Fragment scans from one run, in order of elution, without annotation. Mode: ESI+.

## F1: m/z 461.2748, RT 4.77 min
#1 133.0880/100
#2 177.1148/57
#3 180.1060/35
#4 144.0796/31
#5 102.0700/19
#6 166.0902/16
#7 294.1378/9
#8 146.0974/8
#9 124.0838/8
#10 131.0728/8
#11 331.0872/7
#12 168.1025/7
#13 331.1765/7
#14 375.2067/7

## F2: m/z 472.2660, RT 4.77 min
#1 472.2672/100
#2 347.1773/42
#3 182.0959/26
#4 168.0796/16
#5 348.1811/11
#6 133.0882/9
#7 469.2556/8
#8 469.7586/7
#9 136.0895/7
#10 166.0881/7
#11 180.1043/6
#12 177.1170/5
#13 144.0772/4
#14 470.2648/4

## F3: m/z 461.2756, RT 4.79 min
#1 180.1053/100
#2 133.0889/81
#3 177.1147/63
#4 144.0808/35
#5 221.1414/26
#6 166.0905/21
#7 102.0694/21
#8 168.0819/19
#9 124.0827/17
#10 131.0714/17
#11 168.1069/15
#12 265.1710/15
#13 137.0617/14
#14 250.1102/13

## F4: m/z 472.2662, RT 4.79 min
#1 472.2657/100
#2 347.1776/97
#3 182.0963/39
#4 180.1047/30
#5 168.0790/29
#6 348.1788/26
#7 469.2558/20
#8 229.1609/14
#9 470.2639/10
#10 166.0930/9
#11 168.1007/9
#12 469.7556/9
#13 301.1664/9
#14 414.2549/9

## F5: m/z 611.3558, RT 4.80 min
#1 343.1725/100
#2 344.1779/90
#3 345.1869/80
#4 611.3541/77
#5 470.2733/70
#6 486.2686/46
#7 609.3400/45
#8 245.0811/26
#9 471.2797/22
#10 469.2630/19
#11 466.2417/18
#12 484.2573/17
#13 591.3284/17
#14 217.0856/16

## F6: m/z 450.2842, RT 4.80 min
#1 120.0826/100
#2 159.0932/86
#3 133.0900/81
#4 143.1198/66
#5 110.0740/59
#6 251.1550/57
#7 162.0927/56
#8 168.1053/53
#9 308.1172/52
#10 343.1780/44
#11 303.1760/44
#12 251.0856/43
#13 124.0819/41
#14 180.1050/41

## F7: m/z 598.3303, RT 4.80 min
#1 136.0770/100
#2 345.1862/96
#3 472.2511/94
#4 171.1517/79
#5 180.1048/69
#6 470.2761/61
#7 418.2224/46
#8 199.1456/46
#9 551.3057/44
#10 303.1714/37
#11 292.1001/35
#12 256.1479/34
#13 417.7269/32
#14 471.2820/30

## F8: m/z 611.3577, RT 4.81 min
#1 611.3585/100
#2 345.1878/79
#3 470.2751/69
#4 486.2703/53
#5 471.2782/27
#6 487.2751/20
#7 346.1918/19
#8 343.1728/19
#9 344.1796/15
#10 180.1046/10
#11 166.0894/7
#12 609.3367/6
#13 488.2774/6
#14 142.0887/5

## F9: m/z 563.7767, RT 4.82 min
#1 237.1276/100
#2 235.1218/81
#3 180.1056/80
#4 136.0780/52
#5 110.0733/43
#6 120.0826/32
#7 382.1941/31
#8 271.1463/31
#9 192.1043/31
#10 257.1451/29
#11 265.1238/29
#12 166.0656/25
#13 166.0858/24
#14 400.1653/23

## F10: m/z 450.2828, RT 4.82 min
#1 180.1058/100
#2 251.1499/77
#3 159.0957/58
#4 143.1210/58
#5 166.0872/52
#6 120.0828/46
#7 171.1167/43
#8 168.1048/39
#9 110.0742/34
#10 299.1248/33
#11 234.1315/32
#12 187.1087/32
#13 244.1010/32
#14 295.1098/31

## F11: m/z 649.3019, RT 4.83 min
#1 180.1048/100
#2 166.0891/71
#3 464.2282/42
#4 299.1467/33
#5 357.1697/33
#6 392.2083/32
#7 479.2099/30
#8 325.1223/28
#9 450.2160/28
#10 619.3087/28
#11 649.3078/27
#12 181.0521/27
#13 337.1198/27
#14 147.0772/26

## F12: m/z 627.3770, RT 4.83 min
#1 215.1411/100
#2 166.0883/97
#3 180.1048/81
#4 484.2565/52
#5 502.2692/52
#6 303.1762/42
#7 168.1046/41
#8 305.1944/40
#9 485.2566/40
#10 236.0994/37
#11 291.1774/36
#12 274.1573/35
#13 217.1398/34
#14 319.1740/33

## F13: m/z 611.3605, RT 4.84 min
#1 470.2777/100
#2 345.1901/85
#3 611.3596/73
#4 486.2735/67
#5 471.2813/27
#6 487.2744/21
#7 346.1934/20
#8 166.0902/9
#9 180.1058/7
#10 344.1824/7
#11 472.2841/6
#12 124.0790/5
#13 142.0895/4
#14 609.3419/4

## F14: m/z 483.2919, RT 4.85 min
#1 133.0892/100
#2 177.1163/72
#3 144.0806/44
#4 102.0692/18
#5 124.0844/16
#6 221.1425/16
#7 134.0934/12
#8 180.1070/11
#9 166.0944/11
#10 349.1947/11
#11 331.1823/11
#12 175.0993/10
#13 481.2710/9
#14 243.1281/9

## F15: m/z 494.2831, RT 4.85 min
#1 494.2842/100
#2 491.2730/10
#3 133.0893/9
#4 144.0798/6
#5 491.7757/6
#6 177.1178/5
#7 221.1437/4
#8 166.0931/4
#9 492.2774/3
#10 180.1041/3
#11 199.0977/2
#12 218.1026/2
#13 277.1019/2
#14 287.1480/2

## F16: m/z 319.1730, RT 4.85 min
#1 148.0788/100
#2 166.0894/61
#3 194.0858/56
#4 176.0749/25
#5 134.0635/23
#6 124.0790/12
#7 106.0693/11
#8 135.0694/11
#9 132.0819/10
#10 195.0908/10
#11 149.0852/9
#12 259.1520/8
#13 134.1035/7
#14 169.1016/7

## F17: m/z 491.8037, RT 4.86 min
#1 133.0895/100
#2 177.1156/77
#3 144.0793/59
#4 180.1074/36
#5 229.1602/29
#6 120.0854/24
#7 221.1435/21
#8 166.0906/20
#9 240.1134/20
#10 277.1023/20
#11 188.1039/18
#12 136.0777/18
#13 199.0983/18
#14 262.1315/17

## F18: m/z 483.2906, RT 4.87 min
#1 133.0892/100
#2 177.1149/47
#3 180.1063/25
#4 144.0774/25
#5 124.0836/22
#6 166.0910/20
#7 134.0940/15
#8 175.0969/15
#9 361.1331/13
#10 173.1340/13
#11 331.1719/12
#12 221.1435/12
#13 196.1124/12
#14 299.1422/12

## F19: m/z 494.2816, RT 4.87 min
#1 494.2817/100
#2 491.2786/10
#3 180.1035/10
#4 133.0872/9
#5 144.0785/9
#6 166.0921/5
#7 492.2769/5
#8 168.1069/5
#9 188.1097/5
#10 181.1053/4
#11 126.0925/4
#12 233.0817/4
#13 265.1397/4
#14 491.7721/4

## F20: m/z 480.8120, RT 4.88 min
#1 180.1056/100
#2 133.0888/71
#3 177.1167/56
#4 176.0766/38
#5 144.0806/37
#6 120.0832/36
#7 102.0677/31
#8 166.0918/28
#9 156.0801/24
#10 181.1083/23
#11 165.0800/23
#12 182.0833/23
#13 329.1570/22
#14 479.1964/21

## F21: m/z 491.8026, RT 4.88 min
#1 180.1038/100
#2 229.1588/49
#3 133.0903/41
#4 173.1312/38
#5 207.0349/36
#6 166.0928/33
#7 177.1141/33
#8 194.0910/32
#9 144.0807/30
#10 162.0994/28
#11 346.1561/27
#12 120.0816/25
#13 187.1061/24
#14 303.1653/23

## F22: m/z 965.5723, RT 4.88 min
#1 965.5688/100
#2 860.9366/14
#3 963.8589/11
#4 672.3630/10
#5 314.1207/9
#6 862.4968/9
#7 656.1487/8
#8 865.8041/8
#9 155.1460/8
#10 860.4432/8
#11 287.0602/8
#12 492.2143/8
#13 865.5760/8
#14 209.0780/8

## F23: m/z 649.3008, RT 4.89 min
#1 166.0891/100
#2 337.1264/68
#3 315.1401/62
#4 464.2268/61
#5 299.1429/61
#6 325.1241/58
#7 180.1050/42
#8 297.1287/35
#9 619.2838/30
#10 631.2880/30
#11 478.2094/29
#12 307.1674/26
#13 311.1460/26
#14 338.1258/25

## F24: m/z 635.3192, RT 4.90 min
#1 343.1719/100
#2 344.1770/40
#3 635.3231/16
#4 345.1803/10
#5 510.2285/8
#6 469.2635/7
#7 511.2346/6
#8 512.2465/6
#9 180.1043/5
#10 467.2502/5
#11 470.2608/4
#12 513.2585/4
#13 466.2395/4
#14 633.3419/4

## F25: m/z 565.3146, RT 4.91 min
#1 271.1490/100
#2 272.1548/96
#3 442.2441/86
#4 180.1065/71
#5 345.1874/60
#6 565.3133/37
#7 470.2710/32
#8 273.1568/32
#9 440.2315/25
#10 441.2249/25
#11 181.0556/25
#12 166.0871/25
#13 443.2451/24
#14 359.1488/19

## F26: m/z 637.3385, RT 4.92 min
#1 344.1816/100
#2 637.3395/40
#3 343.1735/31
#4 345.1842/19
#5 469.2672/16
#6 512.2511/11
#7 470.2710/5
#8 513.2549/4

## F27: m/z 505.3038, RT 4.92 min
#1 133.0885/100
#2 177.1159/81
#3 144.0788/42
#4 221.1432/22
#5 166.0934/19
#6 102.0692/18
#7 124.0824/15
#8 180.1062/12
#9 134.0924/9
#10 374.1407/9
#11 146.0956/8
#12 265.1671/8
#13 178.1205/7
#14 155.1001/7

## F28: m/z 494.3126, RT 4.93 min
#1 133.0889/100
#2 177.1154/46
#3 102.0695/38
#4 124.0835/29
#5 180.1053/22
#6 146.0967/17
#7 221.1412/12
#8 155.1009/11
#9 249.1254/11
#10 175.0973/10
#11 184.0782/10
#12 111.0736/9
#13 168.1098/9
#14 115.0763/9

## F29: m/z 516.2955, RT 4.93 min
#1 516.2946/100
#2 513.2872/8
#3 144.0807/8
#4 133.0895/8
#5 513.7856/8
#6 177.1153/6
#7 226.1246/6
#8 166.0926/6
#9 180.1058/4
#10 514.2887/3
#11 120.0847/3
#12 136.0791/2
#13 284.1467/2
#14 277.0982/2

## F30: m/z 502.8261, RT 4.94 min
#1 133.0880/100
#2 177.1154/70
#3 144.0811/40
#4 180.1040/29
#5 221.1445/27
#6 102.0683/24
#7 166.0905/18
#8 134.0930/15
#9 188.1061/12
#10 178.1171/12
#11 131.0748/11
#12 126.0933/11
#13 501.2749/10
#14 287.1506/10

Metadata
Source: Homo sapiens
MS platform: maXis
Study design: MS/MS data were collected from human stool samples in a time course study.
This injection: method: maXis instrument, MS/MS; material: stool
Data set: Human Stool Study from Human Stool
